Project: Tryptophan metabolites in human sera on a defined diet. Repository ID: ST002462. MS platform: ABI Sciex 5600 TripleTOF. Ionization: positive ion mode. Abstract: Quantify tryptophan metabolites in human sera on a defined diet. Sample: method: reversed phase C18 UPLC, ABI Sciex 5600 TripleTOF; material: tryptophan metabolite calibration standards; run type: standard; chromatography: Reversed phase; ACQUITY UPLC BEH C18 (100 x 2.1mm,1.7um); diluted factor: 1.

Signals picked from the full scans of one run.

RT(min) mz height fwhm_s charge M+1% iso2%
11.77 104.080 7.7e1 55 - - -
11.81 223.158 1.1e2 76 - - -
11.81 83.055 6.6e1 103 - - -
11.85 172.995 2.3e2 30 - - -
11.85 265.208 2.3e2 14 - - -
11.85 99.958 2.2e2 30 - - -
11.85 221.141 2.2e2 23 - - -
11.85 351.300 2.1e2 23 - - -
11.85 101.973 2.0e2 48 - - -
11.85 305.195 2.0e2 16 - - -
11.85 191.127 2.0e2 14 - - -
11.85 239.264 1.9e2 14 - - -
11.85 135.940 1.8e2 18 - - -
11.85 367.347 1.8e2 18 - - -
11.85 393.347 1.8e2 37 - - -
11.85 193.104 1.8e2 23 - - -
11.85 383.345 1.7e2 18 - - -
11.85 293.172 1.6e2 28 - - -
11.85 163.093 1.6e2 21 - - -
11.85 131.964 1.5e2 25 - - -
11.85 251.122 1.5e2 18 - - -
11.85 253.210 1.5e2 34 - - -
11.85 111.090 1.5e2 39 - - -
11.85 102.100 1.5e2 55 - - -
11.85 91.513 1.5e2 32 - - -
11.85 127.124 1.4e2 18 - - -
11.85 144.997 1.4e2 25 - - -
11.85 115.086 1.4e2 11 - - -
11.85 121.077 1.4e2 9 - - -
11.85 129.081 1.4e2 76 - - -
11.85 167.124 1.3e2 44 - - -
11.85 301.180 1.3e2 28 - - -
11.85 182.982 1.3e2 64 - - -
11.85 371.151 1.3e2 18 - - -
11.85 165.081 1.3e2 18 - - -
11.85 121.040 1.2e2 57 - - -
11.85 271.185 1.2e2 32 - - -
11.85 105.964 1.2e2 48 - - -
11.85 158.098 1.1e2 39 - - -
11.85 127.972 1.1e2 18 - - -
11.85 154.983 1.1e2 23 - - -
11.85 135.057 9.9e1 85 - - -
11.85 153.107 9.4e1 16 - - -
11.85 139.088 8.9e1 23 - - -
11.85 179.092 8.9e1 14 - - -
11.85 141.105 8.4e1 51 - - -
11.85 185.174 8.4e1 25 - - -
11.85 215.113 8.3e1 18 - - -
11.85 116.938 8.2e1 25 - - -
11.85 233.108 7.9e1 23 - - -
11.85 257.280 7.6e1 23 - - -
11.85 178.180 7.6e1 18 - - -
11.88 241.101 1.4e2 14 - - -
11.88 59.053 1.2e2 62 - - -
11.88 81.076 1.0e2 67 - - -
11.88 273.143 8.7e1 14 - - -
11.88 86.066 8.3e1 46 - - -
11.88 327.118 6.4e1 18 - - -
11.88 87.051 5.8e1 99 - - -
11.92 155.019 2.2e2 23 - - -
11.92 84.051 2.2e2 39 - - -
11.92 221.178 2.1e2 32 - - -
11.92 116.979 2.1e2 25 - - -
11.92 97.073 1.8e2 14 - - -
11.92 113.045 1.8e2 14 - - -
11.92 207.160 1.8e2 23 - - -
11.92 153.143 1.8e2 30 - - -
11.92 183.122 1.8e2 41 - - -
11.92 174.098 1.7e2 14 - - -
11.92 100.120 1.7e2 23 - - -
11.92 199.116 1.7e2 16 - - -
11.92 235.234 1.6e2 18 - - -
11.92 169.106 1.5e2 32 - - -
11.92 229.168 1.5e2 14 - - -
11.92 140.988 1.5e2 18 - - -
11.92 237.139 1.4e2 30 - - -
11.92 207.198 1.3e2 18 - - -
11.92 81.943 1.2e2 44 - - -
11.92 123.128 1.2e2 28 - - -
11.92 325.202 1.2e2 23 - - -
11.92 222.173 1.2e2 23 - - -
11.92 155.123 1.1e2 55 - - -
11.92 138.070 1.1e2 21 - - -
11.92 263.156 9.6e1 18 - - -
11.92 249.174 9.4e1 28 - - -
11.92 122.092 8.7e1 18 - - -
11.92 86.948 8.6e1 21 - - -
11.92 113.117 8.4e1 78 - - -
11.92 181.144 8.0e1 21 - - -
11.92 91.019 6.6e1 94 - - -
11.92 120.091 6.3e1 34 - - -
11.92 88.083 5.6e1 30 - - -
11.96 140.002 1.7e2 67 - - -
11.96 225.137 1.2e2 32 - - -
11.96 179.162 1.2e2 21 - - -
11.96 139.054 1.0e2 34 - - -
11.96 307.191 8.3e1 32 - - -
12.04 55.045 1.3e2 21 - - -
12.04 218.135 1.2e2 28 - - -
12.04 163.128 9.6e1 41 - - -
12.04 88.119 8.2e1 46 - - -
12.04 275.924 7.1e1 30 - - -
12.04 102.136 5.7e1 48 - - -
12.08 267.192 1.2e2 14 - - -
12.08 133.114 1.1e2 23 - - -
12.08 142.101 8.5e1 25 - - -
12.11 193.143 2.2e2 34 - - -
12.11 53.847 1.3e2 78 - - -
12.11 247.160 1.2e2 21 - - -
12.11 74.942 6.3e1 41 - - -
12.11 158.135 6.2e1 14 - - -
12.15 56.014 1.1e2 14 - - -
12.15 151.089 8.8e1 18 - - -
12.19 268.220 8.4e1 28 - - -
12.27 223.123 2.0e2 14 - - -
12.27 267.189 1.6e2 9 - - -
12.27 249.177 1.0e2 18 - - -
12.27 181.177 1.0e2 23 - - -
12.27 119.099 9.2e1 21 - - -
12.27 113.070 8.9e1 25 - - -
12.27 331.248 8.3e1 16 - - -
12.27 255.263 7.6e1 46 - - -
12.27 140.988 6.6e1 23 - - -
12.27 221.212 6.5e1 18 - - -
12.27 314.189 5.4e1 23 - - -
12.31 87.944 9.7e1 14 - - -
12.31 178.142 7.7e1 30 - - -
12.31 185.116 7.5e1 11 - - -
12.31 315.214 7.4e1 23 - - -
12.31 163.130 7.2e1 16 - - -
12.31 245.911 6.6e1 16 - - -
12.31 105.079 5.5e1 18 - - -
12.31 112.086 5.1e1 25 - - -
12.34 277.214 2.1e2 14 - - -
12.34 241.136 1.4e2 16 - - -
12.34 135.094 1.4e2 11 - - -
12.34 341.201 1.4e2 14 - - -
12.34 97.975 1.3e2 23 - - -
12.34 253.171 1.3e2 25 - - -
12.34 201.098 1.3e2 18 - - -
12.34 301.115 1.1e2 18 - - -
12.34 133.114 9.6e1 34 - - -
12.34 227.154 8.5e1 16 - - -
12.34 121.077 8.2e1 30 - - -
12.34 241.916 6.5e1 18 - - -
12.34 240.221 6.4e1 9 - - -
12.34 168.085 5.8e1 23 - - -
12.38 141.005 1.6e2 18 - - -
12.38 349.228 1.3e2 14 - - -
12.38 273.202 1.3e2 23 - - -
12.38 199.116 1.3e2 30 - - -
12.38 225.143 1.0e2 39 - - -
12.38 293.207 9.0e1 28 - - -
12.38 265.171 8.6e1 18 - - -
12.38 83.945 7.3e1 37 - - -
12.38 151.092 7.0e1 28 - - -
12.38 141.999 6.0e1 25 - - -
12.42 275.195 1.4e2 21 - - -
12.42 371.360 7.8e1 14 - - -
12.42 110.971 7.5e1 25 - - -
12.42 358.244 7.3e1 14 - - -
12.42 327.121 7.2e1 37 - - -
12.42 138.141 6.3e1 23 - - -
12.42 239.264 5.7e1 16 - - -
12.46 219.163 1.8e2 16 - - -
12.46 240.118 1.1e2 30 - - -
12.46 239.155 1.0e2 23 - - -
12.46 180.127 7.9e1 16 - - -
12.46 179.091 7.4e1 30 - - -
12.46 153.071 6.0e1 23 - - -
12.50 307.189 1.5e2 28 - - -
12.50 327.183 7.6e1 28 - - -
12.50 133.041 3.9e1 14 - - -
12.54 265.209 7.2e1 18 - - -
12.54 195.145 5.7e1 28 - - -
12.54 208.128 4.3e1 16 - - -
12.57 371.150 1.3e2 18 - - -
12.57 166.007 5.9e1 34 - - -
12.61 277.212 2.3e2 16 - - -
12.61 333.245 8.7e1 14 - - -
12.61 249.174 7.3e1 16 - - -
12.65 179.126 2.1e2 46 - - -
12.65 128.969 2.0e2 30 - - -
12.65 237.174 1.3e2 28 - - -
12.65 221.180 1.2e2 23 - - -
12.65 195.096 1.2e2 11 - - -
12.65 147.128 1.1e2 39 - - -
12.65 372.231 1.0e2 48 - - -
12.65 203.128 1.0e2 9 - - -
12.65 144.011 9.9e1 92 - - -
12.65 226.977 9.5e1 32 - - -
12.65 205.181 9.2e1 23 - - -
12.65 123.128 8.9e1 11 - - -
12.65 139.089 8.9e1 60 - - -
12.65 395.385 8.5e1 14 - - -
12.65 134.085 8.1e1 23 - - -
12.65 238.142 7.5e1 18 - - -
12.69 161.112 1.0e2 39 - - -
12.69 171.163 1.0e2 18 - - -
12.69 105.963 5.7e1 37 - - -
